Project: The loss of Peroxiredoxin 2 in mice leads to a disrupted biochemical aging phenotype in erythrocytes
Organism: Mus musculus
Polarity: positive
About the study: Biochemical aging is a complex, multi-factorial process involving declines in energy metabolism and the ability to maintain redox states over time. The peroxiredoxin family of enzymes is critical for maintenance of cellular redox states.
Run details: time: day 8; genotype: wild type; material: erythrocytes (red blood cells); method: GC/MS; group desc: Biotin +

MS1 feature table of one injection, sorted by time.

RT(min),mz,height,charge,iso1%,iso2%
3.03,251.1,9.1e4,-,-,-
3.03,229.3,8.8e4,-,-,-
3.03,197.8,7.1e4,-,-,-
3.04,226.1,1.3e5,-,-,-
3.04,231.2,7.8e4,-,-,-
3.04,228.4,7.7e4,-,-,-
3.05,215.0,1.2e5,-,-,-
3.05,202.8,1.2e5,-,-,-
3.05,202.0,1.1e5,-,-,-
3.05,201.2,7.7e4,-,-,-
3.07,184.9,2.1e5,-,-,-
3.07,171.3,7.5e4,-,-,-
3.08,142.5,1.5e5,-,-,-
3.10,283.1,7.5e4,-,-,-
3.10,52.1,7.5e4,-,-,-
3.11,166.1,1.3e5,-,-,-
3.11,143.0,1.2e5,-,-,-
3.11,119.3,1.2e5,-,-,-
3.11,128.0,1.5e5,-,-,-
3.11,158.3,1.3e5,-,-,-
3.11,51.2,8.5e4,-,-,-
3.12,142.2,1.6e5,-,-,-
3.12,127.1,8.6e4,-,-,-
3.12,186.2,1.6e5,-,-,-
3.14,121.0,8.9e4,-,-,-
3.15,97.6,6.3e4,-,-,-
3.15,221.1,6.0e4,-,-,-
3.16,205.8,9.7e4,-,-,-
3.17,98.0,1.6e5,-,-,-
3.17,253.2,6.2e4,-,-,-
3.18,145.2,2.5e5,-,-,-
3.18,115.0,2.2e5,-,-,-
3.18,130.6,1.9e5,-,-,-
3.18,150.4,1.8e5,-,-,-
3.18,103.1,1.7e5,-,-,-
3.18,180.1,1.3e5,-,-,-
3.18,123.0,1.1e5,-,-,-
3.18,138.0,1.0e5,-,-,-
3.18,143.4,9.4e4,-,-,-
3.18,94.2,7.1e4,-,-,-
3.18,118.2,6.5e4,-,-,-
3.18,135.4,5.9e4,-,-,-
3.18,52.1,2.3e5,-,-,-
3.18,51.2,2.0e5,-,-,-
3.18,132.1,1.9e5,-,-,-
3.18,139.0,1.9e5,1,12,-
3.18,66.9,1.6e5,-,-,-
3.18,65.0,1.6e5,-,-,-
3.18,95.1,1.4e5,-,-,-
3.18,92.2,1.2e5,-,-,-
3.18,61.1,9.1e4,-,-,-
3.18,83.1,8.2e4,-,-,-
3.18,109.0,6.7e4,-,-,-
3.20,89.2,6.9e4,-,-,-
3.20,119.8,1.4e5,-,-,-
3.20,205.5,6.5e4,-,-,-
3.20,98.3,5.8e4,-,-,-
3.22,96.6,9.1e4,-,-,-
3.22,132.8,6.4e4,-,-,-
3.23,95.8,1.1e5,-,-,-
3.23,68.5,1.1e5,-,-,-
3.24,186.1,6.8e4,-,-,-
3.24,257.1,8.8e4,-,-,-
3.25,52.2,8.6e4,-,-,-
3.25,176.1,6.6e4,-,-,-
3.25,96.1,1.2e5,-,-,-
3.25,205.0,5.9e4,-,-,-
3.26,282.1,1.1e5,-,-,-
3.27,119.2,8.3e4,-,-,-
3.28,133.0,1.4e5,-,-,-
3.28,93.0,6.6e4,-,-,-
3.28,71.4,2.0e5,-,-,-
3.29,117.0,2.7e5,-,-,-
3.29,158.1,1.2e5,-,-,-
3.29,83.1,6.5e4,-,-,-
3.29,118.0,6.4e4,-,-,-
3.29,119.8,9.1e4,-,-,-
3.29,143.2,9.1e4,-,-,-
3.29,128.2,7.3e4,-,-,-
3.30,116.1,1.7e5,-,-,-
3.30,55.1,1.6e5,-,-,-
3.30,115.1,1.3e5,-,-,-
3.30,68.3,1.2e5,-,-,-
3.30,114.0,8.1e4,-,-,-
3.30,54.1,8.1e4,-,-,-
3.30,88.1,1.1e5,-,-,-
3.30,186.7,8.6e4,-,-,-
3.30,203.5,7.1e4,-,-,-
3.31,204.2,1.8e5,-,-,-
3.31,190.5,1.2e5,-,-,-
3.31,196.0,8.3e4,-,-,-
3.32,169.6,6.9e4,-,-,-
3.32,206.1,1.1e5,-,-,-
3.32,206.5,1.3e5,-,-,-
3.32,50.3,6.7e4,-,-,-
3.33,249.1,7.2e4,-,-,-
3.35,69.1,2.6e5,-,-,-
3.35,99.1,1.5e5,-,-,-
3.35,104.1,1.0e5,-,-,-
3.35,142.1,8.5e4,-,-,-
